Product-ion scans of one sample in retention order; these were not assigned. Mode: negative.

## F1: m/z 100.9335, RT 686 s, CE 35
strong (>30%): 81.9414 89.9097 100.9328

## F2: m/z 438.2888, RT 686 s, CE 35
strong (>30%): 438.2873
medium (5-30%): 78.9584 80.9627 140.0109 196.0370 197.0406 198.0413 239.2372 240.2402 241.2434
weak (<5%): 122.0005 141.0141 142.0152 152.9949 377.2348

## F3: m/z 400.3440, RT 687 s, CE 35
strong (>30%): 66.9932 97.9304 98.9384 100.9331 114.9328 266.9676 305.1661 332.2644
medium (5-30%): 55.9634

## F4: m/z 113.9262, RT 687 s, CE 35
strong (>30%): 97.9306 113.9254
weak (<5%): 53.9880 56.0234

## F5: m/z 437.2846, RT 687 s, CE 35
strong (>30%): 78.9585 437.2849
medium (5-30%): 140.0110 196.0371 197.0406 239.2370 240.2404
weak (<5%): 122.0005 141.0142 152.9950 238.2248 376.2325

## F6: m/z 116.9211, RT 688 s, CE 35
strong (>30%): 99.9251
medium (5-30%): 100.9252 116.9206

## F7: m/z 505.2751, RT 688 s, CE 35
strong (>30%): 308.2660 437.2844
medium (5-30%): 78.9584 100.9329 140.0108 196.0369 197.0405 239.2368 240.2401 307.2627 436.2814
weak (<5%): 130.9434 376.2321 505.2705

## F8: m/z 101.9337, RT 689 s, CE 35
strong (>30%): 50.3587 52.2381 52.6008 60.2621 64.1709 65.4380 70.7002 88.5606 89.2465

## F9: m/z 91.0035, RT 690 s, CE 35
strong (>30%): 51.6545 52.2507 61.7410 63.2679

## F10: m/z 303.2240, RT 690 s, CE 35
strong (>30%): 259.2302
medium (5-30%): 69.8890 93.9366 106.0779 109.0545 161.0430 204.1827 232.0310 257.2257 259.8647

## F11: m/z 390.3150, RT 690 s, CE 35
strong (>30%): 51.0214 102.8860 117.0803 122.1509 148.8074 148.8176 148.9420 217.9422 366.8511

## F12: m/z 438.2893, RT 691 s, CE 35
strong (>30%): 78.9584 438.2954
medium (5-30%): 140.0109 377.2444
weak (<5%): 80.9627 196.0369 197.0404 198.0412 239.2373 240.2401 241.2434

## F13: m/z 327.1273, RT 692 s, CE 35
strong (>30%): 299.2575
medium (5-30%): 116.9278 281.2471 327.1257

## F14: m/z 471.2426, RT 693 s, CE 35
strong (>30%): 96.9594 471.2397

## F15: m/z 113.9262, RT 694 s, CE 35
strong (>30%): 97.9306 113.9254
medium (5-30%): 61.6458 69.9031 81.4931
weak (<5%): 52.6624 53.8771 65.4585 74.1808 85.6539 102.2877

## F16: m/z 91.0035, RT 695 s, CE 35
strong (>30%): 77.9164 79.0417 79.9147

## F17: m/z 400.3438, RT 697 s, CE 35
strong (>30%): 100.9327 112.0361 142.1704 330.2568

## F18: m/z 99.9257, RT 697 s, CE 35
strong (>30%): 99.9250
medium (5-30%): 52.3512 63.4268 87.9825

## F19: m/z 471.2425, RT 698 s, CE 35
strong (>30%): 471.2397
medium (5-30%): 96.9594

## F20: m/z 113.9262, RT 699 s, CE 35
strong (>30%): 97.9306 113.9254
medium (5-30%): 52.5576 64.2670 75.6086 93.7079 96.3457 103.5793
weak (<5%): 73.1286

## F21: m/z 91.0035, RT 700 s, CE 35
strong (>30%): 51.9978 65.8956 66.0798 72.9961

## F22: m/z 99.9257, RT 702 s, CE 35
strong (>30%): 99.9251
medium (5-30%): 50.9574 58.6446 93.9411

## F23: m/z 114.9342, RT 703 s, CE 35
strong (>30%): 97.9307 114.9333
medium (5-30%): 66.8867 97.0645

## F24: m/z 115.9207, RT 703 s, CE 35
strong (>30%): 99.9251 115.9199

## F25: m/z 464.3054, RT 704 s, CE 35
strong (>30%): 78.9584 464.3044
medium (5-30%): 140.0109 196.0369 197.0405 198.0412
weak (<5%): 80.9626 122.0004 141.0139 142.0151 152.9948 265.2526 266.2559 267.2577 267.2688 403.2525

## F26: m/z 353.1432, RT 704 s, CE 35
strong (>30%): 100.9329 116.9278 307.2626 353.1409
medium (5-30%): 84.9381 96.9593 99.9251 309.1504
weak (<5%): 183.0112 222.8396 291.1411 335.2934

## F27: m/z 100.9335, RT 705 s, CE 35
strong (>30%): 100.9329
medium (5-30%): 52.9176 76.9212

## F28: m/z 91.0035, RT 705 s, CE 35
strong (>30%): 52.2876 55.0877 61.4005 63.5336 64.1479 89.4979

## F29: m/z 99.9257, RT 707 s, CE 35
strong (>30%): 99.9251
medium (5-30%): 53.4331 53.5115 65.8557 71.1777 76.6940 77.6041 82.4239 87.3858

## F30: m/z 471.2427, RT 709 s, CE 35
strong (>30%): 471.2397
medium (5-30%): 96.9594

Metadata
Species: Homo sapiens
MS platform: Thermo Fusion Tribrid Orbitrap
Preparation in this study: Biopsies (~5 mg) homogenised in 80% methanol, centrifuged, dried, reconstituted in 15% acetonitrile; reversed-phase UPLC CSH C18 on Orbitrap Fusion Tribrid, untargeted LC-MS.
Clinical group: non-IBD control
Treatment: none (non-IBD control)
Material: colon biopsy
This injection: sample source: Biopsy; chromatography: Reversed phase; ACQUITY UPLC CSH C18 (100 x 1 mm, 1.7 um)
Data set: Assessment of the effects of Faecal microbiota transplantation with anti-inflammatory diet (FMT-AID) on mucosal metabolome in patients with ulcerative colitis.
